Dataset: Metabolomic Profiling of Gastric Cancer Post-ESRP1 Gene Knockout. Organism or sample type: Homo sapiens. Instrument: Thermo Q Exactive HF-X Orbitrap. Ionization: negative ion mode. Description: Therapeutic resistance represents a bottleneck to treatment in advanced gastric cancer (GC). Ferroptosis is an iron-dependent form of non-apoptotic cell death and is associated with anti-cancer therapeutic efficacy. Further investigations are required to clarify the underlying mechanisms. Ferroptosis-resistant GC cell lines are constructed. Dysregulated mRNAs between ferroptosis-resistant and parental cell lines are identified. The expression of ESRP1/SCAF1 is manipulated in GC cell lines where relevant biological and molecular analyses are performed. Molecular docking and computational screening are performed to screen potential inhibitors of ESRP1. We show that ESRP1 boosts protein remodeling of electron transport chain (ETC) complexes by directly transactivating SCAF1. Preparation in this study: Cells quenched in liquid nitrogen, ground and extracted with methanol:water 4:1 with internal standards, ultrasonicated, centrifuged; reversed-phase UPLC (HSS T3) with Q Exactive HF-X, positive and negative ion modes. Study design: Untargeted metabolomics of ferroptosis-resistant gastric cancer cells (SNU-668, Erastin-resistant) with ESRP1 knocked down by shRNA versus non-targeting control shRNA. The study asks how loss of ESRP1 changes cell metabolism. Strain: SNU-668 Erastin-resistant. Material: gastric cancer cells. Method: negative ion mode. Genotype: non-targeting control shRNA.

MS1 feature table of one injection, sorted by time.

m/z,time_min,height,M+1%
80.974,2.76,1.1e6,-
120.954,2.76,5.1e5,-
578.588,2.76,3.8e5,-
662.095,2.77,3.0e5,65
92.927,2.77,1.2e6,-
437.582,2.78,3.1e5,-
509.573,2.78,3.3e5,40
501.576,2.78,3.0e5,52
130.086,2.78,2.0e6,-
130.983,2.79,9.1e5,-
654.097,2.79,3.2e5,-
426.560,2.80,4.6e5,34
316.151,2.80,7.1e5,-
374.156,2.80,3.3e5,-
438.073,2.80,5.2e5,47
130.086,2.81,2.0e6,-
590.594,2.81,5.0e5,67
878.908,2.81,4.0e5,86
598.591,2.81,2.9e5,67
313.089,2.81,2.8e5,-
579.080,2.82,5.9e5,48
88.039,2.82,4.4e5,-
602.108,2.82,3.4e5,-
221.093,2.82,1.6e6,-
96.969,2.83,2.5e6,-
80.974,2.83,1.2e6,-
357.089,2.83,1.7e6,14
102.956,2.83,1.2e6,-
254.080,2.83,5.2e5,-
276.062,2.84,3.8e5,-
227.103,2.84,2.0e6,15
676.269,2.84,3.2e5,32
130.086,2.85,2.1e6,-
267.096,2.85,7.5e5,13
146.081,2.85,3.8e5,-
96.969,2.86,2.6e6,-
91.019,2.86,6.2e5,-
344.182,2.87,4.0e5,-
80.974,2.88,1.2e6,-
91.018,2.88,6.6e5,-
